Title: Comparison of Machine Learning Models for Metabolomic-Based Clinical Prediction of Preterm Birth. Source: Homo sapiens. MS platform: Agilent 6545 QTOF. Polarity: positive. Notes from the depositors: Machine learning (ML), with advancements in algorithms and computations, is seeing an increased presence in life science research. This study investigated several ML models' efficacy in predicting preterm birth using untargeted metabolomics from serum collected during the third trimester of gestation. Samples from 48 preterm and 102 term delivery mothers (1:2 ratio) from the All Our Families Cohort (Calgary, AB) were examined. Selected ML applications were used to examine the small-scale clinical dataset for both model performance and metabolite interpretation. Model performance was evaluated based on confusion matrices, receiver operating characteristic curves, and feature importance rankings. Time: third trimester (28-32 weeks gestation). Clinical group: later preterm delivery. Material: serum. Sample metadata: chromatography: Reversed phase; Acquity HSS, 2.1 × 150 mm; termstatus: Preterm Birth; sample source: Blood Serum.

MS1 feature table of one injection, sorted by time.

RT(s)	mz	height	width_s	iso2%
342	475.206	1.8e3	3	-
343	207.159	2.7e3	4	-
343	267.156	1.4e3	5	-
343	261.110	6.3e2	4	-
344	224.185	7.2e2	3	-
344	280.165	9.7e2	3	-
344	247.153	6.8e2	4	-
345	250.164	6.4e2	6	-
345	135.117	8.7e2	4	-
345	333.215	5.9e2	7	-
345	167.111	5.8e2	6	-
346	153.128	1.5e3	4	-
346	151.070	1.3e3	3	-
346	463.250	1.0e3	8	-
346	227.164	9.7e2	3	-
346	263.185	9.9e2	3	-
346	301.118	9.3e2	4	-
346	355.126	1.9e3	4	-
347	98.984	2.6e3	3	-
347	310.201	6.3e2	5	-
347	155.047	5.9e2	3	-
347	315.177	7.2e2	4	-
348	357.188	3.9e3	6	-
348	537.324	3.8e3	8	-
348	309.227	1.1e3	6	-
348	164.070	1.2e3	3	-
348	265.104	1.2e3	4	-
348	169.086	1.6e3	14	-
348	203.104	7.5e2	3	-
348	244.155	7.0e2	3	-
349	200.129	1.6e3	3	-
349	314.232	1.2e3	2	-
349	238.143	6.0e2	3	-
349	205.083	2.3e3	6	-
349	241.141	1.9e3	5	-
349	269.099	1.5e3	2	-
349	421.221	9.5e2	3	-
349	206.116	6.1e2	5	-
349	301.161	6.1e2	9	-
349	532.368	6.0e2	6	-
